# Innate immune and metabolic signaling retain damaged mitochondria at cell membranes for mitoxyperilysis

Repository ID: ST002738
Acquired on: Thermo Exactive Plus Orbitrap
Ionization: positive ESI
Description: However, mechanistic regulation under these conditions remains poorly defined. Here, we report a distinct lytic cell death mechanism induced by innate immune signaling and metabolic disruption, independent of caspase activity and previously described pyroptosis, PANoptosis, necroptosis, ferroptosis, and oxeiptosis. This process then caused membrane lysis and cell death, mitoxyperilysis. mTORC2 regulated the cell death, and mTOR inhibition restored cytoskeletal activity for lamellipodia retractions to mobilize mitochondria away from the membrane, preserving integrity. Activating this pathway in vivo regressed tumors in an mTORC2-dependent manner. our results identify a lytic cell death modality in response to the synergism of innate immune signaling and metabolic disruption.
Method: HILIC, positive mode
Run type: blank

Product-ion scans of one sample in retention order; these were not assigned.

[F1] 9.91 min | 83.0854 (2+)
strong (>30%): 55.0546
medium (5-30%): 56.0498 83.0855
weak (<5%): 53.0026 53.0390

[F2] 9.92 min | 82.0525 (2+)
strong (>30%): 50.4167 53.3441 54.0342 54.2941 55.0376 56.2785 59.1546 62.4550 62.6798 64.9967 71.8839 72.2627 79.2731 82.0525 91.6226 93.5627

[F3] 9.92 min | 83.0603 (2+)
strong (>30%): 55.0546
medium (5-30%): 56.0498 83.0603
weak (<5%): 53.0026 53.0389

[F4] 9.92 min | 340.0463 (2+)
strong (>30%): 209.1650 322.2481
medium (5-30%): 80.1276 81.0700 97.2999 97.8404 107.0412 107.7066 114.0912 140.0345 154.4348 156.0575 157.4715 166.5237 201.4968 271.2894 281.6552 327.1971

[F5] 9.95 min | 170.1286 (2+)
strong (>30%): 111.0917
medium (5-30%): 59.0607 68.0496 70.0652 170.1289
weak (<5%): 91.6224 92.0495 93.0573 112.0757

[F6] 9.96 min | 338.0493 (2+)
strong (>30%): 96.9952 154.0862 182.0814 183.0846
medium (5-30%): 63.2502 81.0699 83.0490 95.0853 99.1486 131.2555 142.1372 155.0897 161.1941 255.9240 256.2630 262.6117 286.3609 347.4566

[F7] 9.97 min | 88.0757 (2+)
strong (>30%): 88.0757
medium (5-30%): 70.0652
weak (<5%): 56.0497 60.0446 72.9981

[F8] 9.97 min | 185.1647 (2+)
strong (>30%): 185.1649
medium (5-30%): 59.0606 100.1121 126.1107 167.1544
weak (<5%): 57.0702 58.0654 68.0496 69.0699 95.0855 109.1010 112.0755 123.1167 125.1072 126.1278 129.0184 139.0753 141.1386

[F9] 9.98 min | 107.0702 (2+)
strong (>30%): 89.0597
weak (<5%): 63.0443 76.5756 78.5327 82.3962 91.0544 91.6218 96.2421 116.7859 119.2626

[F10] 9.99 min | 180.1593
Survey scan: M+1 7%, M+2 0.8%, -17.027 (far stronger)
strong (>30%): 162.0913
medium (5-30%): 58.0159 59.9160 67.0847 95.0451

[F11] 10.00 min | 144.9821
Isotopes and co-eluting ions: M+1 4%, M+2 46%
strong (>30%): 121.9662
medium (5-30%): 62.9292
weak (<5%): 57.0702 80.9395 89.0597 103.9555 144.9821

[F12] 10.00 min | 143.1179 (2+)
strong (>30%): 143.1180
medium (5-30%): 71.0604 125.1074
weak (<5%): 55.0545 57.0701 58.0735 59.0606 84.0808 85.0648 96.0808 102.0913 126.0916

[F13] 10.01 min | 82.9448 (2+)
strong (>30%): 55.0546
medium (5-30%): 56.0498 82.9449
weak (<5%): 53.0025 53.0390

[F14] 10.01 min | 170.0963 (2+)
strong (>30%): 111.0917 170.0964
medium (5-30%): 59.0607 68.0496 70.0652
weak (<5%): 92.0495 93.0573 112.0757

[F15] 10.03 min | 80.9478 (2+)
strong (>30%): 54.0342 80.9478
medium (5-30%): 79.0543
weak (<5%): 50.4996 51.0552 51.6039 53.0389 56.9869 60.4627 61.3576 65.7742 65.9331 68.3592 69.3659 69.4111 86.8231 91.6216 95.4237

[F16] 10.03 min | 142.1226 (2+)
strong (>30%): 55.0546 57.0702
medium (5-30%): 60.0446 83.0491 83.0855 100.0504 100.0870 101.0962 114.0914 118.9674 142.1227
weak (<5%): 58.0654 59.0494 59.0606 69.0700 96.0806 97.0647 100.1119

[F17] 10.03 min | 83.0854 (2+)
strong (>30%): 55.0546
medium (5-30%): 56.0498 83.0855
weak (<5%): 53.0026 53.0390

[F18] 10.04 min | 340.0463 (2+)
strong (>30%): 114.0913 209.1652 322.2483
medium (5-30%): 60.8618 62.4872 69.0699 83.1133 85.0189 96.2227 108.9627 110.4864 151.7827 171.4656 179.5059 183.4333 211.3629 213.0256 227.1750

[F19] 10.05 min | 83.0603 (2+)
strong (>30%): 55.0546
medium (5-30%): 56.0498 83.0604
weak (<5%): 53.0026 53.0389

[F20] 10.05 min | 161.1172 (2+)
strong (>30%): 87.0441
medium (5-30%): 57.0701 59.0494 74.8118 86.9618 88.6762 96.9950 105.0697 115.1153 118.9677 119.0858 119.9673 120.0555 133.0648 134.8384 166.0530
weak (<5%): 55.9321 60.2898

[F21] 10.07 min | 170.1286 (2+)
strong (>30%): 111.0917
medium (5-30%): 59.0607 68.0496 70.0652 170.1288
weak (<5%): 91.6220 92.0495 93.0573 112.0757

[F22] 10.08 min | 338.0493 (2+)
strong (>30%): 91.6205 91.6233 96.9952 155.0898 182.0815 183.0849
medium (5-30%): 57.0702 58.0654 71.0372 83.0491 84.9182 97.9947 123.1166 154.0862 181.3812 202.1078 261.0588 311.7407

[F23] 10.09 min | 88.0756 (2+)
strong (>30%): 88.0757
medium (5-30%): 70.0652
weak (<5%): 56.0498 60.0446 72.9981

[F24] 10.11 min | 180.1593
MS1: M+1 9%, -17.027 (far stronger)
strong (>30%): 162.0914
medium (5-30%): 109.9288 134.0964 144.8266

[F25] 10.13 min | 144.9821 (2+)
strong (>30%): 121.9662
medium (5-30%): 62.9293 89.0597
weak (<5%): 57.0702 80.9395 103.9555 144.9821

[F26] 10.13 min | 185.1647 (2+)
strong (>30%): 185.1649
medium (5-30%): 59.0606 68.0496 100.1121 126.1278 167.1543
weak (<5%): 67.0544 81.0699 83.0855 95.0853 109.1012 112.0756 121.1012 125.1073 126.1108 129.0182 139.0755 141.1385

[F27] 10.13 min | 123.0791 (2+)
strong (>30%): 72.0808 82.0525 106.0418 123.0804
medium (5-30%): 55.0546 67.0544 81.0699 95.0855
weak (<5%): 50.7389 72.0175 79.0541 88.3610 91.8907 92.9503 95.0490 111.3620 116.7168 135.9778

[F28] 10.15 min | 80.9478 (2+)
strong (>30%): 54.0342 80.9479
medium (5-30%): 53.0389 79.0543
weak (<5%): 53.1640 62.4944 64.8111 89.0337 90.5092 91.6208 91.6233

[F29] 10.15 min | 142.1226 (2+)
strong (>30%): 55.0546 57.0702 114.0914
medium (5-30%): 59.0606 60.0447 69.0700 83.0856 100.0869 101.0962 118.9674 142.1228
weak (<5%): 59.0494 71.0856 72.0808 79.0542 96.0809 97.0650 100.0505

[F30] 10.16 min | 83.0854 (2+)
strong (>30%): 55.0546
medium (5-30%): 83.0855
weak (<5%): 53.0025 53.0389 56.0498
